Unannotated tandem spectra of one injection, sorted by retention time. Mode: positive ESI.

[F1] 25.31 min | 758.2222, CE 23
n	m/z	Rel. Int.
1	80.9480	9
2	149.0451	13
3	167.0554	11
4	221.0849	9
5	225.0428	11
6	239.0952	20
7	281.0509	30
8	295.1035	12
9	299.0617	100
10	341.0190	8
11	355.0701	46
12	359.0281	30
13	415.0366	49
14	429.0886	61
15	503.1077	52
16	573.1946	5
17	728.5885	6
18	758.2230	9

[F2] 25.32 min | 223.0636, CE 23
n	m/z	Rel. Int.
1	74.1065	14
2	202.0658	23
3	215.1440	12
4	223.0636	100

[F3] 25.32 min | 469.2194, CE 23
n	m/z	Rel. Int.
1	56.8957	41
2	72.0871	48
3	134.0475	44
4	137.1118	45
5	176.1440	44
6	184.0213	38
7	202.0889	79
8	216.2111	42
9	237.2479	43
10	263.0908	41
11	279.1609	43
12	320.9012	49
13	354.0511	39
14	469.2205	100

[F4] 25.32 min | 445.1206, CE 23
n	m/z	Rel. Int.
1	60.9606	28
2	66.0665	26
3	84.1193	31
4	85.1146	29
5	91.0151	28
6	121.0024	29
7	134.8365	27
8	217.2721	27
9	223.2560	29
10	223.2704	27
11	359.0277	100

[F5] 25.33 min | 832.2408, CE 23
n	m/z	Rel. Int.
1	92.8625	6
2	199.7845	8
3	221.0854	10
4	225.0437	9
5	239.0955	10
6	281.0517	10
7	292.1629	7
8	299.0624	19
9	355.0699	100
10	359.0294	9
11	415.0372	12
12	429.0876	15
13	503.1060	9
14	680.1223	7

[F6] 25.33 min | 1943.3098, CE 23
n	m/z	Rel. Int.
1	292.2101	73
2	338.2612	80
3	434.8057	80
4	475.7033	68
5	726.1650	96
6	821.5391	76
7	1040.1133	80
8	1177.5563	78
9	1324.2468	100
10	1467.1743	75

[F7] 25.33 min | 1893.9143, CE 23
n	m/z	Rel. Int.
1	203.0853	100
2	321.6926	21
3	344.1414	21
4	344.1720	21
5	496.7384	22
6	1078.8304	22
7	1587.2802	24
8	1595.1279	22

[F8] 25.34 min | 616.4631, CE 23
n	m/z	Rel. Int.
1	151.0304	90
2	211.8848	84
3	230.7728	100
4	250.3130	84
5	260.0608	78
6	354.2754	91
7	359.6924	89

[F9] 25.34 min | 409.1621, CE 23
n	m/z	Rel. Int.
1	51.1692	16
2	84.4663	15
3	104.6795	16
4	120.4243	16
5	202.0658	29
6	203.5861	15
7	234.6335	15
8	371.3150	16
9	409.1614	100

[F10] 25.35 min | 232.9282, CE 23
n	m/z	Rel. Int.
1	80.1022	95
2	105.9885	80
3	138.9244	96
4	174.8350	82
5	232.9290	100

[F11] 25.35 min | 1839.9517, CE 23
n	m/z	Rel. Int.
1	158.8578	82
2	160.0708	75
3	179.5047	86
4	202.7813	82
5	224.8006	79
6	244.9284	75
7	277.1096	86
8	387.6793	76
9	442.1305	80
10	462.5592	77
11	610.4695	100
12	803.9409	82

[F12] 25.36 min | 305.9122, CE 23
n	m/z	Rel. Int.
1	55.0018	51
2	149.1884	67
3	177.0220	53
4	185.9266	64
5	202.0654	100
6	210.9118	58
7	291.1212	66

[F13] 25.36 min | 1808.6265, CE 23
n	m/z	Rel. Int.
1	177.6698	82
2	214.2180	100
3	347.5577	88
4	772.6215	93
5	860.3694	96

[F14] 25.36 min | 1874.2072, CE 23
n	m/z	Rel. Int.
1	150.8278	86
2	281.8192	100
3	340.0791	86
4	438.5247	87
5	501.3349	96
6	555.8200	88
7	687.0223	89
8	767.7082	92
9	1857.1543	85

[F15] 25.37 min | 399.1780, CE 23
n	m/z	Rel. Int.
1	101.9144	3
2	146.1938	3
3	147.0751	2
4	189.2072	2
5	247.3087	2
6	301.2128	3
7	399.1776	100

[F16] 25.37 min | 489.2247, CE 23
n	m/z	Rel. Int.
1	67.0484	7
2	132.8262	7
3	202.0889	13
4	468.7552	7
5	489.2242	100

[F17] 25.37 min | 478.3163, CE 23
n	m/z	Rel. Int.
1	59.7002	95
2	83.6956	81
3	90.5367	96
4	106.5077	94
5	111.6237	100
6	177.3728	92
7	284.7424	92

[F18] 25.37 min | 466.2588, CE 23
n	m/z	Rel. Int.
1	202.0889	100
2	203.0704	64
3	239.2354	60
4	356.9408	60
5	410.7748	56

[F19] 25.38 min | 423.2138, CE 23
n	m/z	Rel. Int.
1	110.9647	9
2	177.1760	9
3	269.3309	8
4	378.8200	8
5	394.0722	7
6	423.2130	100

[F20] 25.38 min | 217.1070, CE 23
n	m/z	Rel. Int.
1	82.1136	17
2	142.8527	17
3	151.9858	18
4	155.0702	27
5	162.9514	17
6	217.1065	100

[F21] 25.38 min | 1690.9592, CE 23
n	m/z	Rel. Int.
1	151.5814	52
2	202.0888	100
3	593.8630	49
4	1103.7335	51
5	1479.9398	54
6	1532.2982	66
7	1642.6793	68

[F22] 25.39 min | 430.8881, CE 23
n	m/z	Rel. Int.
1	91.0647	51
2	94.8615	40
3	94.9841	45
4	112.0301	44
5	139.1530	40
6	343.0149	60
7	360.0292	59
8	361.0263	100

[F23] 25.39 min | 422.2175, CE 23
n	m/z	Rel. Int.
1	51.2636	99
2	57.4737	100
3	73.7740	84
4	77.6717	86
5	79.1797	74
6	79.4470	82
7	115.5308	98
8	136.8063	83
9	182.8953	84
10	189.4776	88
11	246.3942	85
12	249.5094	89
13	266.5731	82
14	279.1830	89

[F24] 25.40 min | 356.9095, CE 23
n	m/z	Rel. Int.
1	105.9276	91
2	131.8890	82
3	256.9528	100

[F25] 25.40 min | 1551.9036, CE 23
n	m/z	Rel. Int.
1	189.0162	100
2	191.7977	82
3	218.5748	91
4	290.8834	92
5	300.9542	81
6	323.7219	95
7	372.0930	91
8	385.8517	91
9	457.7062	86

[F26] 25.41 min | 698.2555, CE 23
n	m/z	Rel. Int.
1	101.9843	38
2	167.0549	49
3	239.0950	64
4	295.1032	62
5	369.1222	100
6	617.0444	43

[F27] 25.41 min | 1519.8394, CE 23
n	m/z	Rel. Int.
1	152.1869	67
2	183.7401	67
3	214.9616	71
4	237.7143	78
5	247.9126	78
6	258.7123	67
7	352.7180	72
8	486.8102	72
9	730.9734	69
10	1040.2483	100

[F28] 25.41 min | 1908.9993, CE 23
n	m/z	Rel. Int.
1	197.2691	100
2	200.0522	82
3	218.8138	95
4	234.1610	87
5	282.4708	82
6	350.5679	85
7	937.0600	82

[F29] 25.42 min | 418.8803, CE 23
n	m/z	Rel. Int.
1	60.0403	70
2	81.9415	73
3	192.0610	73
4	282.9045	100

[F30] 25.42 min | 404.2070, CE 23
n	m/z	Rel. Int.
1	65.0950	77
2	119.8436	100
3	353.9457	96
4	398.9690	85

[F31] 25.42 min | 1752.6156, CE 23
n	m/z	Rel. Int.
1	162.5079	89
2	250.5406	88
3	341.7573	86
4	596.7219	90
5	1152.4233	86
6	1364.2858	100
7	1676.3159	96

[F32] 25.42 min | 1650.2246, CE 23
n	m/z	Rel. Int.
1	176.9371	85
2	178.7882	83
3	330.9452	82
4	487.0653	89
5	720.8976	100
6	863.4466	90
7	1048.3230	77
8	1163.1810	84
9	1235.4303	92
10	1424.7360	81

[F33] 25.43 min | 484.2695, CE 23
n	m/z	Rel. Int.
1	300.8732	34
2	373.0894	39
3	450.4479	37
4	484.2759	100

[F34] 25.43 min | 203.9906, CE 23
n	m/z	Rel. Int.
1	88.9784	16
2	203.9904	100

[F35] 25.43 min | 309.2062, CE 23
n	m/z	Rel. Int.
1	53.3614	73
2	57.6754	76
3	58.8392	76
4	67.9253	82
5	73.0148	73
6	73.3939	100
7	107.5210	84
8	111.6022	89
9	139.7076	77
10	258.5018	76

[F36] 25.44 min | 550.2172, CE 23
n	m/z	Rel. Int.
1	76.8888	92
2	143.8977	90
3	167.9951	88
4	222.8151	82
5	227.1729	88
6	274.8506	91
7	276.7293	89
8	292.9520	94
9	311.9101	100
10	417.7643	84

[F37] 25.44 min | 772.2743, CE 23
n	m/z	Rel. Int.
1	83.8051	22
2	91.4233	22
3	106.9462	20
4	151.4581	19
5	153.5261	23
6	155.5721	21
7	203.0849	100
8	216.5768	21
9	261.2253	19
10	356.5681	19

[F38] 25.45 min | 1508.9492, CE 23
n	m/z	Rel. Int.
1	190.9732	81
2	270.0702	86
3	319.3355	93
4	330.9388	72
5	349.5751	79
6	414.8622	100

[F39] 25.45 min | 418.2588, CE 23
n	m/z	Rel. Int.
1	58.1237	73
2	65.1298	70
3	69.4168	88
4	84.4015	81
5	88.8400	83
6	116.5687	75
7	128.5674	92
8	136.2601	73
9	141.7414	81
10	201.4011	76
11	211.4114	84
12	282.9059	100
13	297.9705	75
14	394.9867	81

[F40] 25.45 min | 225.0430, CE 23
n	m/z	Rel. Int.
1	102.9376	35
2	140.1706	27
3	225.0426	100

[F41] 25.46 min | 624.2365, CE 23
n	m/z	Rel. Int.
1	189.8029	92
2	195.1828	85
3	284.8870	83
4	381.1208	100

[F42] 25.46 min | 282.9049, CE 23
n	m/z	Rel. Int.
1	50.2869	100
2	59.4085	76
3	78.4650	86
4	80.4582	83
5	95.3422	84
6	132.9234	86
7	199.6690	77
8	200.0061	92
9	218.7543	92

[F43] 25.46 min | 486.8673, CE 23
n	m/z	Rel. Int.
1	162.0332	87
2	188.1152	78
3	209.2473	82
4	387.6665	74
5	395.8500	100
6	405.4115	98

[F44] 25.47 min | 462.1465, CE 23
n	m/z	Rel. Int.
1	104.9488	96
2	160.9180	100
3	270.8926	97
4	346.9758	94
5	411.9351	98

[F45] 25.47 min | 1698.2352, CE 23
n	m/z	Rel. Int.
1	153.7005	88
2	205.5247	85
3	231.0766	92
4	295.1099	79
5	351.4407	84
6	544.4402	87
7	807.3253	95
8	1110.4081	100

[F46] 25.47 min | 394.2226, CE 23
n	m/z	Rel. Int.
1	73.0156	64
2	79.8934	62
3	88.9781	100
4	101.8992	63
5	301.0606	67

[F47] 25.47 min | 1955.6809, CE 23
n	m/z	Rel. Int.
1	160.8062	88
2	164.5497	91
3	234.7574	80
4	288.1884	88
5	305.7247	81
6	320.6952	83
7	341.1665	82
8	350.0382	77
9	562.3001	100
10	669.3718	87
11	1819.1322	87

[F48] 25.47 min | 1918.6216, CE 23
n	m/z	Rel. Int.
1	168.5203	73
2	178.3985	100
3	187.2742	82
4	230.1100	83
5	239.0959	86
6	329.7496	75
7	422.3907	75
8	465.3398	96
9	494.0451	79
10	510.7951	78
11	614.0516	87
12	616.2767	76
13	744.4948	82
14	1073.6923	78
15	1222.7266	79
16	1641.6630	93
17	1914.0909	97

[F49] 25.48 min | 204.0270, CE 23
n	m/z	Rel. Int.
1	152.0644	12
2	204.0270	100

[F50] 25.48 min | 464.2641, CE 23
n	m/z	Rel. Int.
1	67.0221	54
2	71.0659	59
3	97.9812	57
4	120.1243	56
5	202.0658	100
6	219.2151	53

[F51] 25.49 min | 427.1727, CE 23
n	m/z	Rel. Int.
1	65.9079	18
2	88.9781	23
3	91.0253	19
4	171.1933	22
5	319.2397	22
6	392.8393	21
7	427.1721	100

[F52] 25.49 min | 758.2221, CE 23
n	m/z	Rel. Int.
1	91.0456	4
2	149.0449	6
3	167.0552	6
4	206.8677	5
5	221.0848	12
6	225.0428	13
7	239.0956	16
8	281.0511	24
9	295.1038	4
10	299.0617	100
11	341.0179	8
12	355.0704	36
13	359.0277	43
14	415.0367	45
15	429.0889	68
16	445.8255	5
17	503.1075	66
18	758.2278	7

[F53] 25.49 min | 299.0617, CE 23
n	m/z	Rel. Int.
1	87.9155	55
2	103.8967	60
3	192.0946	64
4	264.0206	57
5	299.0612	100

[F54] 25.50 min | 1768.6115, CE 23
n	m/z	Rel. Int.
1	493.8005	83
2	598.7493	78
3	921.0302	100
4	1041.9690	83
5	1351.7263	85

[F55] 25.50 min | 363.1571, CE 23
n	m/z	Rel. Int.
1	72.9642	22
2	151.1720	21
3	233.0553	35
4	325.3784	20
5	363.1559	100

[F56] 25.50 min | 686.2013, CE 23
n	m/z	Rel. Int.
1	168.8808	27
2	356.0735	48
3	357.0686	62
4	358.0696	49
5	360.0283	43
6	420.9967	37
7	430.0902	68
8	431.0878	89
9	432.0876	100

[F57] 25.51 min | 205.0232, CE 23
n	m/z	Rel. Int.
1	71.1021	11
2	88.9780	23
3	205.0234	100

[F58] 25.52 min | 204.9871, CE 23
n	m/z	Rel. Int.
1	48.0692	10
2	50.9987	10
3	88.9782	20
4	204.9869	100

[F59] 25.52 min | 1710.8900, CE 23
n	m/z	Rel. Int.
1	177.7934	100
2	196.8354	80
3	220.1067	81
4	228.9539	83
5	398.9347	87
6	416.5056	79
7	934.1610	94

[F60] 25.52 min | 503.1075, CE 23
n	m/z	Rel. Int.
1	149.0447	28
2	281.0511	35
3	299.0616	100
4	316.8065	23
5	344.9011	27
6	359.0296	41
7	415.0359	65

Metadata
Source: Homo sapiens
Acquired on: Thermo Orbitrap Exploris 240
This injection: strain: HFF-hTERT fibroblasts; material: cultured fibroblast cells; treatment: mock infection; time: 72 hours post infection; chromatography: Reversed phase; Phenomenex Kinetex C18 (100 x 2.1mm,2.6um)
Project: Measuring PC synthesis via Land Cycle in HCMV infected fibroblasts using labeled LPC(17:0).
